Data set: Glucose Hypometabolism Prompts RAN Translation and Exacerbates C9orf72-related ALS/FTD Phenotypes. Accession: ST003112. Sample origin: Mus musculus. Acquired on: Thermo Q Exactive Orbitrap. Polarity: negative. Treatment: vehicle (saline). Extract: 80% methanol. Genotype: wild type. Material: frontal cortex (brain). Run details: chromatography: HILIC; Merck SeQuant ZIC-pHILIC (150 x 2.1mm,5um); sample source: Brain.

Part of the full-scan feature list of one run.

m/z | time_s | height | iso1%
152.978 | 201 | 8.0e4 | -
285.032 | 201 | 3.8e4 | -
234.981 | 201 | 2.7e4 | -
182.046 | 202 | 2.2e5 | -
116.035 | 202 | 2.2e5 | -
102.019 | 202 | 1.0e5 | -
101.002 | 202 | 3.4e4 | -
380.906 | 202 | 2.3e4 | -
210.962 | 202 | 2.0e4 | -
197.963 | 203 | 8.2e4 | -
201.918 | 203 | 4.6e4 | -
128.030 | 203 | 3.4e4 | -
174.828 | 203 | 2.9e4 | -
110.036 | 203 | 2.4e4 | -
170.944 | 205 | 3.8e4 | -
99.045 | 205 | 3.0e4 | -
115.051 | 205 | 2.5e4 | -
168.066 | 205 | 2.4e4 | -
264.934 | 205 | 2.3e4 | -
175.989 | 206 | 2.8e4 | -
111.020 | 207 | 2.3e5 | -
112.978 | 207 | 9.4e4 | -
112.973 | 207 | 7.0e4 | -
122.022 | 207 | 4.5e4 | -
115.015 | 207 | 3.1e4 | -
276.992 | 207 | 1.9e4 | -
113.009 | 207 | 1.8e4 | -
181.062 | 208 | 9.2e4 | -
146.966 | 208 | 3.5e4 | -
132.868 | 210 | 2.6e4 | -
287.002 | 211 | 7.0e4 | -
271.057 | 211 | 4.3e4 | -
266.089 | 211 | 2.5e4 | -
113.019 | 212 | 1.5e5 | -
354.105 | 212 | 6.3e4 | -
133.052 | 212 | 2.0e4 | -
72.009 | 212 | 1.9e4 | -
116.907 | 214 | 2.2e5 | -
242.086 | 214 | 2.1e4 | -
127.996 | 214 | 1.9e4 | -
120.901 | 215 | 7.7e4 | -
164.891 | 215 | 4.3e4 | -
118.904 | 216 | 2.5e5 | -
160.897 | 216 | 1.4e5 | -
162.894 | 216 | 1.3e5 | -
113.018 | 216 | 1.1e5 | -
222.897 | 216 | 3.8e4 | -
224.894 | 216 | 3.5e4 | -
127.076 | 216 | 2.0e4 | -
301.104 | 219 | 1.3e5 | 18
304.078 | 219 | 3.4e4 | -
277.059 | 219 | 3.2e4 | -
141.092 | 219 | 2.4e4 | -
149.060 | 219 | 1.7e4 | -
241.083 | 220 | 1.6e5 | -
199.007 | 220 | 2.4e4 | -
248.057 | 220 | 1.9e4 | -
128.039 | 223 | 2.7e4 | -
148.040 | 223 | 1.7e4 | -
125.047 | 224 | 1.8e4 | -
184.061 | 225 | 3.0e4 | -
128.030 | 225 | 2.8e4 | -
141.011 | 225 | 1.8e4 | -
205.035 | 232 | 1.5e5 | 8
125.900 | 232 | 3.2e4 | -
128.040 | 232 | 2.7e4 | -
152.072 | 234 | 2.1e4 | -
211.072 | 234 | 2.0e4 | -
119.030 | 235 | 3.3e4 | -
128.030 | 239 | 2.6e4 | -
248.079 | 240 | 4.0e4 | -
308.100 | 242 | 4.4e4 | -
98.949 | 242 | 1.8e4 | -
188.986 | 243 | 1.9e5 | 7
129.030 | 243 | 1.6e5 | -
119.069 | 243 | 2.2e4 | -
202.108 | 244 | 4.4e4 | -
236.092 | 244 | 3.4e4 | -
159.066 | 246 | 5.5e4 | -
119.030 | 246 | 2.6e4 | -
119.031 | 247 | 2.1e4 | -
87.020 | 250 | 6.0e4 | -
223.082 | 250 | 2.1e4 | -
206.082 | 251 | 3.1e4 | -
237.062 | 254 | 2.0e4 | -
125.900 | 255 | 3.0e4 | -
141.022 | 257 | 1.8e4 | -
159.030 | 258 | 9.5e4 | -
165.055 | 259 | 3.3e4 | -
119.030 | 262 | 2.6e4 | -
128.030 | 262 | 2.5e4 | -
168.999 | 262 | 2.1e4 | -
141.011 | 262 | 1.8e4 | -
119.031 | 265 | 2.2e4 | -
133.052 | 266 | 1.7e4 | -
222.026 | 268 | 6.5e4 | -
119.070 | 268 | 1.9e4 | -
172.098 | 269 | 3.6e4 | -
113.061 | 269 | 2.6e4 | -
166.051 | 272 | 2.2e5 | 8
